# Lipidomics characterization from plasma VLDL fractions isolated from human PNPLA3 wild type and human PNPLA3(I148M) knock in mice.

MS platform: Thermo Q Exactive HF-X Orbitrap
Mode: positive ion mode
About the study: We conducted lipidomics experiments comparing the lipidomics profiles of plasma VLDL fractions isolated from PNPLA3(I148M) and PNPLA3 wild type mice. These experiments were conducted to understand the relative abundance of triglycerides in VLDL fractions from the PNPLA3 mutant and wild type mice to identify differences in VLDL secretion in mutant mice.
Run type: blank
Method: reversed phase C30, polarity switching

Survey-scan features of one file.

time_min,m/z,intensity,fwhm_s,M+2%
7.44,292.014,9.9e4,17,-
7.44,309.167,9.8e4,126,-
7.44,450.379,9.7e4,17,-
7.44,719.609,9.6e4,35,-
7.44,256.227,9.2e4,73,-
7.44,512.301,8.5e4,36,-
7.44,224.878,8.3e4,12,-
7.44,339.214,8.3e4,8,-
7.44,663.641,8.2e4,5,-
7.44,345.188,7.6e4,8,-
7.44,480.392,7.6e4,17,-
7.44,295.249,7.0e4,20,-
7.46,432.238,9.2e4,22,-
7.46,293.270,6.7e4,12,-
7.46,207.149,6.7e4,9,-
7.46,409.198,6.7e4,4,-
7.47,325.271,7.3e4,11,-
7.47,339.373,6.8e4,12,-
7.50,232.191,6.8e4,5,-
7.52,321.167,6.6e4,8,-
7.53,429.240,1.1e5,94,-
7.53,339.051,8.0e4,21,-
7.55,313.117,9.4e4,26,-
7.55,307.188,7.3e4,14,-
7.55,385.351,7.2e4,12,-
7.56,211.144,8.2e4,12,-
7.56,320.036,7.8e4,28,-
7.56,405.125,6.4e4,8,-
7.57,684.613,2.0e5,30,-
7.57,240.190,9.2e4,17,-
7.57,549.536,6.6e4,11,-
7.59,229.105,9.9e4,18,-
7.59,204.134,9.9e4,5,-
7.59,291.272,8.9e4,19,-
7.59,215.175,8.6e4,19,-
7.59,264.181,8.2e4,10,-
7.59,286.237,7.7e4,10,-
7.59,240.181,7.6e4,17,-
7.59,529.325,7.5e4,10,-
7.59,227.212,7.3e4,13,-
7.59,758.222,7.2e4,14,-
7.60,762.693,1.0e5,21,-
7.60,392.337,8.9e4,19,-
7.60,384.326,7.5e4,12,-
7.60,400.321,7.0e4,5,-
7.62,271.176,8.9e4,19,-
7.63,478.410,1.4e5,90,-
7.63,760.696,1.3e5,12,-
7.63,706.642,9.8e4,14,-
7.63,458.339,9.4e4,24,-
7.63,741.579,8.0e4,5,-
7.63,230.139,7.5e4,7,-
7.63,267.193,7.4e4,16,-
7.65,386.326,9.2e4,19,-
7.65,222.135,8.8e4,37,-
7.65,385.293,8.5e4,27,-
7.65,226.099,8.3e4,46,-
7.65,855.788,7.8e4,6,-
7.65,398.363,7.6e4,5,-
7.65,369.348,7.4e4,15,-
7.65,227.139,7.0e4,8,-
7.66,771.672,9.1e4,16,-
7.66,335.255,6.6e4,12,-
7.68,761.693,1.9e5,45,-
7.68,786.686,1.2e5,30,-
7.68,701.691,1.1e5,39,-
7.68,475.394,8.1e4,13,-
7.68,353.193,7.7e4,8,-
7.68,356.285,7.1e4,11,-
7.68,361.184,6.5e4,11,-
7.69,266.223,8.7e4,32,-
7.69,726.692,8.6e4,29,-
7.69,255.075,8.1e4,10,-
7.69,405.126,6.7e4,6,-
7.69,440.385,6.5e4,7,-
7.71,224.880,9.0e4,7,-
7.71,770.718,8.4e4,23,-
7.71,217.155,8.4e4,5,-
7.71,201.123,8.1e4,33,-
7.71,242.161,7.7e4,14,-
7.71,378.358,7.6e4,8,-
7.71,320.036,6.5e4,8,-
7.72,666.602,1.4e5,36,-
7.72,404.331,1.2e5,160,-
7.72,313.117,9.7e4,17,-
7.72,295.213,8.6e4,26,-
7.72,265.091,8.6e4,40,-
7.72,791.593,8.1e4,13,-
7.72,256.087,8.0e4,35,-
7.72,370.332,7.4e4,39,-
7.72,235.119,7.2e4,8,-
7.72,319.034,7.0e4,8,-
7.72,549.536,6.9e4,7,-
7.74,492.403,1.9e5,17,-
7.74,228.146,1.1e5,48,-
7.74,505.510,7.2e4,27,-
7.75,680.639,1.6e5,90,-
7.75,268.102,9.8e4,24,-
7.75,216.159,9.6e4,39,-
7.75,335.978,9.5e4,14,-
7.75,219.086,9.0e4,13,-
7.75,444.323,8.1e4,11,-
7.77,240.171,8.8e4,38,-
7.77,346.056,8.5e4,32,-
7.77,253.177,7.8e4,12,-
7.77,424.282,7.8e4,40,-
7.77,278.160,6.5e4,13,-
7.78,470.421,2.1e5,20,-
7.78,720.653,1.1e5,34,-
7.78,321.240,8.6e4,22,-
7.78,510.404,8.3e4,42,-
7.78,876.760,8.3e4,16,-
7.78,528.438,6.7e4,4,-
7.80,204.124,9.1e4,6,-
7.80,273.156,7.1e4,6,-
7.81,211.144,7.7e4,13,-
7.83,210.160,1.2e5,37,-
7.83,458.339,1.1e5,40,-
7.83,312.165,7.8e4,13,-
7.84,684.204,1.1e5,80,-
7.85,266.173,1.7e5,78,-
7.85,419.315,1.4e5,141,-
7.85,211.169,9.8e4,152,-
7.85,546.286,8.0e4,10,-
7.85,432.238,7.9e4,10,-
7.85,551.241,6.7e4,8,-
7.85,321.204,6.7e4,19,-
7.88,675.677,1.0e5,48,-
7.88,524.419,8.4e4,42,-
7.88,234.206,8.3e4,4,-
7.90,327.202,1.0e5,20,-
7.90,487.361,8.8e4,50,-
7.90,320.036,7.6e4,6,-
7.90,361.184,7.0e4,4,-
7.91,437.361,1.8e5,81,-
7.91,279.158,1.3e5,449,-
7.91,250.130,8.7e4,19,-
7.91,512.301,8.2e4,8,-
7.91,277.202,7.8e4,21,-
7.91,739.704,7.2e4,10,-
7.93,323.219,9.7e4,54,-
7.93,355.368,9.1e4,10,-
7.93,291.156,8.0e4,4,-
7.93,271.188,7.9e4,9,-
7.93,466.376,6.9e4,17,-
7.93,353.230,6.7e4,8,-
7.94,240.181,8.7e4,27,-
7.94,215.175,8.6e4,18,-
7.94,429.319,8.0e4,35,-
7.94,804.604,7.8e4,15,-
7.94,222.112,7.8e4,18,-
7.94,293.209,7.5e4,21,-
7.94,876.761,6.7e4,11,-
7.96,266.197,9.5e4,54,-
7.96,231.135,9.1e4,46,-
7.96,368.425,8.4e4,28,-
7.96,697.658,8.4e4,7,-
7.96,706.642,8.1e4,11,-
7.96,346.056,6.9e4,15,-
7.96,335.255,6.8e4,17,-
7.96,241.155,6.6e4,4,-
7.96,386.326,6.4e4,6,-
7.97,333.240,9.5e4,41,-
7.97,291.272,8.1e4,27,-
7.97,286.238,7.4e4,28,-
7.97,238.166,7.2e4,9,-
7.97,207.149,6.9e4,11,-
7.99,295.213,9.2e4,9,-
7.99,347.058,7.9e4,7,-
8.00,361.327,1.4e5,48,-
8.00,339.051,7.7e4,9,-
8.02,398.363,7.5e4,28,-
8.02,240.190,6.6e4,11,-
8.03,201.123,7.4e4,17,-
8.03,475.394,7.0e4,5,-
8.05,423.345,2.2e5,138,-
8.05,204.134,8.0e4,11,-
8.06,305.157,8.2e4,11,-
8.06,249.146,7.1e4,9,-
8.08,393.297,1.1e5,26,-
8.08,512.301,9.8e4,106,-
8.08,406.353,8.0e4,7,-
8.08,230.175,7.7e4,43,-
8.08,214.119,6.6e4,8,-
8.09,321.264,8.4e4,12,-
8.09,785.688,8.2e4,5,-
8.09,353.193,7.4e4,19,-
8.09,253.177,7.0e4,5,-
8.09,432.238,6.9e4,4,-
8.09,246.121,6.5e4,7,-
8.11,441.298,1.4e5,80,-
8.12,717.556,8.9e4,12,-
8.12,436.341,8.0e4,34,-
8.12,234.206,7.5e4,15,-
8.13,212.176,7.3e4,19,-
8.13,258.279,7.2e4,20,-
8.13,271.169,7.0e4,17,-
8.13,378.321,6.9e4,9,-
8.13,245.161,6.4e4,12,-
8.15,733.550,7.9e4,31,-
8.19,295.249,9.5e4,33,-
8.19,520.333,8.1e4,9,-
8.19,685.622,7.0e4,14,-
8.21,278.160,9.3e4,35,-
8.21,306.031,8.1e4,73,-
8.21,353.230,8.1e4,7,-
8.21,466.376,8.1e4,10,-
8.21,446.342,7.7e4,5,-
8.21,419.342,7.4e4,27,-
8.22,262.238,1.1e5,135,-
8.22,215.139,7.7e4,8,-
8.22,210.099,6.4e4,9,-
8.24,280.176,1.0e5,55,-
8.24,697.658,9.1e4,18,-
8.24,320.036,7.8e4,9,-
8.24,305.157,7.1e4,7,-
8.25,731.661,1.5e5,55,-
8.25,363.154,8.4e4,11,-
8.25,267.193,7.9e4,29,-
8.25,224.880,7.6e4,7,-
8.25,337.198,7.5e4,6,-
8.28,271.188,7.8e4,19,-
8.28,268.102,6.5e4,16,-
8.30,752.636,1.3e5,48,-
8.30,210.086,8.4e4,17,-
8.30,296.171,6.6e4,16,-
8.30,758.222,6.4e4,10,-
8.31,339.051,8.9e4,11,-
8.31,351.214,6.9e4,9,-
8.31,240.190,6.8e4,13,-
8.31,321.264,6.7e4,7,-
8.33,717.614,8.9e4,24,-
8.34,343.224,8.5e4,10,-
8.34,215.139,7.5e4,4,-
8.34,235.191,6.6e4,12,-
8.36,277.202,8.2e4,45,-
8.36,368.316,7.6e4,10,-
8.39,444.324,8.3e4,12,-
8.39,240.181,8.3e4,17,-
8.39,365.193,8.2e4,10,-
8.39,235.118,8.1e4,16,-
8.39,230.139,7.8e4,12,-
8.39,293.197,7.7e4,10,-
8.39,759.222,7.7e4,13,-
8.39,319.034,7.4e4,8,-
8.40,216.159,7.4e4,18,-
8.40,271.176,7.0e4,16,-
8.41,666.603,9.5e4,10,-
8.41,335.255,8.0e4,16,-
8.41,256.227,8.0e4,13,-
8.41,720.653,7.2e4,6,-
8.43,241.155,7.9e4,15,-
8.43,446.342,7.9e4,11,-
8.44,424.897,9.1e4,49,-
8.46,709.682,1.7e5,23,-
8.46,211.169,9.5e4,10,-
8.46,219.086,8.4e4,97,-
8.46,224.878,7.4e4,12,-
8.46,206.154,6.7e4,7,-
8.47,256.154,8.8e4,35,-
8.47,385.292,8.2e4,6,-
8.49,804.605,6.7e4,18,-
8.50,834.615,9.2e4,47,-
8.50,228.269,8.0e4,19,-
8.50,710.686,7.4e4,19,-
8.52,308.279,8.4e4,9,-
8.52,281.160,7.1e4,11,-
8.53,223.070,1.2e5,126,-
8.53,732.665,8.3e4,10,-
8.53,335.219,8.1e4,8,-
8.55,717.556,7.8e4,11,-
8.55,207.149,7.6e4,39,-
8.55,437.193,7.4e4,7,-
8.56,385.293,8.9e4,14,-
8.56,288.218,7.7e4,23,-
8.56,324.202,7.1e4,12,-
8.56,327.300,7.0e4,15,-
8.58,458.339,8.5e4,22,-
8.58,327.202,8.1e4,39,-
8.59,492.403,9.3e4,13,-
8.59,258.279,7.9e4,10,-
8.59,263.187,7.7e4,8,-
8.61,320.036,6.9e4,35,-
8.61,321.264,6.8e4,17,-
8.62,697.657,8.4e4,20,-
8.62,287.183,8.0e4,34,-
8.62,466.376,7.8e4,13,-
8.62,201.123,6.7e4,12,-
8.64,791.592,9.3e4,24,-
8.64,398.363,8.3e4,10,-
8.64,393.297,8.1e4,19,-
8.64,255.075,8.0e4,10,-
8.64,246.120,7.8e4,22,-
8.64,264.181,7.1e4,10,-
8.65,265.177,8.4e4,22,-
8.65,204.124,7.3e4,23,-
8.67,211.144,8.7e4,43,-
8.67,444.324,7.5e4,8,-
8.68,381.340,9.7e4,81,-
8.68,487.361,9.1e4,27,-
8.68,212.176,7.8e4,22,-
8.68,409.198,7.1e4,9,-
8.68,273.156,6.5e4,6,-
8.70,240.181,8.4e4,9,-
8.71,675.677,8.8e4,24,-
8.71,221.101,8.0e4,41,-
8.71,368.316,7.1e4,12,-
8.72,335.219,8.4e4,28,-
8.72,540.411,7.5e4,18,-
8.74,271.188,7.6e4,18,-
8.74,339.051,7.3e4,27,-
8.75,204.134,8.5e4,50,-
8.75,476.382,8.1e4,11,-
8.75,419.342,7.7e4,7,-
8.75,281.160,7.6e4,12,-
8.75,305.029,7.0e4,19,-
8.75,225.160,6.9e4,7,-
8.75,478.411,6.8e4,8,-
8.77,432.238,9.2e4,46,-
8.77,520.333,7.1e4,26,-
8.78,210.085,8.3e4,11,-
8.78,361.184,7.1e4,9,-
8.78,256.227,7.1e4,27,-
8.80,202.144,1.8e5,290,-
8.80,717.555,7.6e4,19,-
8.80,249.134,7.4e4,8,-
8.80,337.198,7.2e4,11,-
8.80,261.242,7.1e4,8,-
8.80,226.138,7.0e4,12,-
8.80,440.385,7.0e4,12,-
8.80,804.605,6.8e4,12,-
8.81,510.403,1.0e5,31,-
8.81,272.185,7.0e4,11,-
8.81,230.175,6.7e4,8,-
8.83,249.146,1.0e5,161,-
8.84,240.190,8.7e4,12,-
8.84,437.193,7.9e4,11,-
8.84,246.120,7.1e4,7,-
8.84,365.193,6.4e4,16,-
8.86,256.154,7.4e4,12,-
8.86,216.159,7.1e4,19,-
8.86,419.342,7.0e4,13,-
8.86,297.240,6.7e4,12,-
8.87,546.285,9.0e4,22,-
8.87,307.188,8.3e4,44,-
8.87,340.332,8.0e4,32,-
8.87,312.165,7.9e4,8,-
8.87,363.154,7.6e4,6,-
8.87,208.170,6.5e4,12,-
8.87,684.612,6.4e4,8,-
8.89,321.204,7.9e4,37,-
8.89,321.240,7.5e4,12,-
8.89,346.056,6.7e4,20,-
8.90,285.298,7.7e4,12,-
8.90,398.363,6.9e4,13,-
8.92,327.202,8.2e4,27,-
8.92,716.631,7.7e4,17,-
8.92,351.214,7.1e4,6,-
8.92,416.214,7.1e4,4,-
8.92,392.337,6.4e4,8,-
8.93,320.256,6.7e4,8,-
8.93,341.230,6.5e4,7,-
8.95,293.197,6.7e4,27,-
8.95,292.014,6.7e4,15,-
8.96,226.012,9.8e4,39,-
8.96,255.075,8.9e4,44,-
8.96,820.600,6.9e4,9,-
8.96,740.580,6.7e4,4,-
8.98,343.224,8.3e4,18,-
8.98,760.667,8.1e4,16,-
8.98,253.177,8.0e4,6,-
8.98,321.264,7.6e4,26,-
8.98,567.492,7.3e4,12,-
8.98,337.198,6.7e4,7,-
8.99,211.169,8.7e4,62,-
8.99,254.169,8.6e4,17,-
8.99,210.098,7.0e4,35,-
9.01,355.368,8.1e4,23,-
9.01,215.139,7.3e4,11,-
9.01,312.165,6.6e4,27,-
9.02,305.157,7.4e4,17,-
9.02,210.134,7.3e4,5,-
9.02,524.418,6.9e4,10,-
9.02,226.167,6.6e4,6,-
9.04,218.211,9.4e4,96,-
9.05,263.150,7.6e4,7,-
9.05,258.279,7.3e4,12,-
9.05,551.241,7.1e4,10,-
9.05,685.624,6.6e4,6,-
9.06,239.080,6.6e4,12,-
9.08,487.361,8.7e4,17,-
9.08,217.120,6.6e4,12,-
9.09,353.230,9.0e4,38,-
9.09,281.160,7.2e4,6,-
9.09,520.333,6.7e4,8,-
9.11,240.181,8.1e4,20,-
9.11,546.286,7.7e4,6,-
9.11,265.127,7.7e4,15,-
9.12,235.191,9.0e4,36,-
9.12,275.146,8.6e4,10,-
